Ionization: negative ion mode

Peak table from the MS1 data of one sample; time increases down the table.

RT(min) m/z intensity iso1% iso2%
13.59 457.769 1.0e1 - -
13.59 316.742 6.5e0 - -
13.60 309.163 1.3e1 - -
13.60 315.755 4.1e0 - -
13.62 123.962 8.1e0 - -
13.62 128.925 4.1e0 - -
13.64 202.889 3.4e1 - -
13.64 344.845 2.0e1 - -
13.64 142.883 1.9e1 - -
13.64 146.919 1.7e1 - -
13.64 296.786 1.5e1 - -
13.64 490.766 1.4e1 - -
13.66 180.937 1.2e1 - -
13.67 262.807 1.7e1 - -
13.67 160.931 1.6e1 - -
13.67 167.963 9.1e0 - -
13.67 119.919 5.1e0 - -
13.69 340.841 2.2e1 - -
13.69 243.853 9.1e0 - -
13.69 199.844 9.1e0 - -
13.72 123.965 1.2e1 - -
13.72 182.929 7.9e0 - -
13.72 124.962 7.6e0 - -
13.74 144.918 1.5e1 - -
13.74 134.890 1.3e1 - -
13.74 219.815 4.1e0 - -
13.76 102.930 2.6e1 - -
13.77 485.272 3.2e1 - -
13.77 176.855 2.1e1 - -
13.77 112.980 1.6e1 - -
13.77 320.743 1.5e1 - -
13.77 145.890 1.4e1 - -
13.77 642.628 6.1e0 - -
13.79 346.830 1.4e1 - -
13.81 220.820 1.2e1 - -
13.81 300.788 1.1e1 - -
13.83 243.844 7.1e0 - -
13.84 204.877 1.1e1 - -
13.84 114.934 9.8e0 - -
13.84 140.891 9.1e0 - -
13.86 167.867 7.1e0 - -
13.88 174.856 3.2e1 - -
13.88 163.883 1.2e1 - -
13.88 270.860 1.1e1 - -
13.88 101.931 1.0e1 - -
13.89 220.829 9.4e0 - -
13.91 137.002 1.7e1 - -
13.91 429.794 1.6e1 - -
13.93 146.922 1.6e1 - -
13.93 180.937 1.5e1 - -
13.93 713.168 1.4e1 - -
13.93 258.817 1.4e1 - -
13.93 169.872 9.0e0 - -
13.94 242.854 1.5e1 - -
13.94 140.895 1.4e1 - -
13.94 136.887 1.3e1 - -
13.94 127.923 1.1e1 - -
13.96 485.268 2.8e1 - -
13.96 258.812 1.3e1 - -
13.98 238.861 1.5e1 - -
13.98 144.917 1.4e1 - -
13.98 182.929 1.4e1 - -
13.98 167.967 1.2e1 - -
14.00 342.845 1.9e1 - -
14.00 190.883 1.3e1 - -
14.00 181.890 1.0e1 - -
14.00 581.114 7.8e0 - -
14.03 201.883 2.5e1 - -
14.03 127.927 1.5e1 - -
14.03 174.891 1.4e1 - -
14.06 101.964 2.4e1 - -
14.06 176.854 1.9e1 - -
14.06 101.929 1.7e1 - -
14.06 260.808 1.5e1 - -
14.06 270.853 1.1e1 - -
14.06 167.869 8.1e0 - -
14.06 296.779 6.3e0 - -
14.08 101.961 1.6e1 - -
14.08 144.882 1.5e1 - -
14.08 124.965 7.1e0 - -
14.08 123.968 6.1e0 - -
14.10 202.885 3.4e1 - -
14.10 160.924 1.9e1 - -
14.10 102.962 1.3e1 - -
14.10 346.822 1.1e1 - -
14.11 243.852 1.0e1 - -
14.13 104.928 9.1e0 - -
14.13 317.743 6.0e0 - -
14.13 588.583 5.3e0 - -
14.15 485.272 2.1e1 - -
14.15 114.930 1.2e1 - -
14.17 241.858 9.1e0 - -
14.18 244.851 1.7e1 - -
14.18 143.895 1.4e1 - -
14.18 714.158 8.4e0 - -
14.20 713.172 1.7e1 - -
14.20 145.965 8.1e0 - -
14.20 208.863 6.1e0 - -
14.22 270.848 1.0e1 - -
14.22 196.897 5.1e0 - -
14.23 729.010 6.1e0 - -
14.25 340.843 2.0e1 - -
14.25 743.467 9.4e0 - -
14.25 360.732 8.1e0 - -
14.25 206.872 7.6e0 - -
14.27 240.862 2.6e1 - -
14.27 102.959 1.5e1 - -
14.28 198.887 1.8e1 - -
14.28 140.895 1.2e1 - -
14.28 246.857 1.1e1 - -
14.28 158.932 1.0e1 - -
14.28 199.842 5.1e0 - -
14.34 112.981 2.4e1 - -
14.34 270.853 1.4e1 - -
14.34 529.708 9.1e0 - -
14.35 142.882 1.1e1 - -
14.35 178.935 9.1e0 - -
14.39 182.930 1.1e1 - -
14.42 201.886 2.4e1 - -
14.42 102.934 1.6e1 - -
14.42 145.896 8.9e0 - -
14.44 239.856 1.1e1 - -
14.45 485.268 1.9e1 - -
14.45 125.926 8.1e0 - -
14.47 340.851 1.8e1 - -
14.51 353.186 3.0e1 27 -
14.51 264.900 8.9e0 - -
14.52 144.885 2.4e1 - -
14.54 136.889 1.5e1 - -
14.54 143.895 1.5e1 - -
14.56 146.891 1.6e1 - -
14.56 184.889 1.6e1 - -
14.56 127.925 1.0e1 - -
14.57 167.965 1.1e1 - -
14.57 178.882 7.5e0 - -
14.61 240.853 2.5e1 - -
14.61 176.856 1.9e1 - -
14.62 117.923 3.1e1 - -
14.62 145.896 1.3e1 - -
14.62 190.885 9.1e0 - -
14.64 102.930 1.9e1 - -
14.68 144.917 1.8e1 - -
14.68 178.842 1.5e1 - -
14.71 201.885 2.5e1 - -
14.71 158.928 1.5e1 - -
14.73 142.882 1.8e1 - -
14.73 302.782 1.3e1 - -
14.73 171.891 9.1e0 - -
14.74 242.895 2.1e1 - -
14.74 126.901 8.1e0 - -
14.76 713.146 2.3e1 - -
14.76 148.895 1.1e1 - -
14.78 101.966 1.7e1 - -
14.78 298.813 1.3e1 - -
14.79 174.856 2.5e1 - -
14.79 171.880 1.2e1 - -
14.81 244.854 3.1e1 - -
14.81 118.923 2.7e1 - -
14.83 102.934 2.0e1 - -
14.83 136.886 1.7e1 - -
14.83 187.883 1.2e1 - -
14.85 178.838 1.5e1 - -
14.85 143.895 1.4e1 - -
14.88 293.167 1.6e1 - -
14.90 144.885 2.4e1 - -
14.90 744.464 1.2e1 - -
14.91 240.902 2.8e1 - -
14.91 182.932 1.8e1 - -
14.93 174.858 3.3e1 - -
14.95 246.855 3.1e1 - -
14.95 146.894 2.3e1 - -
14.95 201.888 1.4e1 - -
14.96 167.871 8.1e0 - -
14.98 246.851 2.3e1 - -
14.98 176.854 2.0e1 - -
14.98 743.448 1.7e1 - -
15.00 237.866 2.2e1 - -
15.00 113.924 2.2e1 - -
15.00 169.876 1.8e1 - -
15.00 234.862 1.7e1 - -
15.05 143.892 2.0e1 - -
15.07 256.815 2.0e1 - -
15.08 148.897 1.4e1 - -
15.10 146.892 3.2e1 - -
15.10 241.859 2.3e1 - -
15.10 114.930 2.1e1 - -
15.10 293.173 1.7e1 - -
15.10 637.124 1.2e1 - -
15.12 485.263 3.1e1 - -
15.12 169.871 2.0e1 - -
15.12 144.920 1.7e1 - -
15.15 200.847 2.3e1 - -
15.15 190.882 1.5e1 - -
15.17 485.271 2.7e1 - -
15.17 575.058 1.2e1 - -
15.19 143.896 1.7e1 - -
15.20 325.173 3.4e1 - -
15.20 260.814 2.5e1 - -
15.20 184.888 1.8e1 - -
15.24 174.857 2.6e1 - -
